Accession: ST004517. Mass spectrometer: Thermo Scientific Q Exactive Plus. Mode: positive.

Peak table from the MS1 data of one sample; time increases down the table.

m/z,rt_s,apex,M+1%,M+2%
367.562,746,6.8e5,-,-
608.262,746,6.1e5,77,-
522.378,747,2.0e6,39,-
876.328,747,1.3e6,57,-
832.301,747,1.3e6,46,-
410.238,747,7.9e5,-,-
298.274,747,1.1e6,23,-
294.170,747,7.3e5,-,-
481.298,747,5.3e5,35,-
110.522,748,2.9e6,-,-
272.295,748,1.1e6,-,-
258.134,748,7.5e5,-,-
286.274,748,6.0e5,-,-
453.357,749,4.8e6,28,-
343.263,749,2.8e6,24,-
272.258,749,1.9e6,-,-
325.252,749,1.3e6,-,-
341.259,749,8.8e5,-,-
361.273,749,7.0e5,-,-
556.363,750,4.3e6,36,-
437.193,750,1.7e6,23,-
508.363,750,1.0e6,-,-
135.080,750,5.6e5,-,-
401.305,750,5.6e5,-,-
484.348,750,2.7e6,23,-
467.321,750,6.3e5,-,-
110.522,751,3.5e6,-,-
315.253,751,1.9e6,-,-
297.242,751,1.9e6,-,-
401.337,751,1.6e6,-,-
556.405,751,1.3e6,33,-
370.295,751,1.2e6,23,-
279.232,751,9.9e5,-,-
534.345,751,6.0e5,-,-
112.967,751,5.0e5,-,-
396.259,752,2.8e6,18,-
327.008,753,2.3e6,9,105
331.002,753,7.1e5,-,-
346.332,754,3.2e6,21,-
286.310,754,2.9e6,18,-
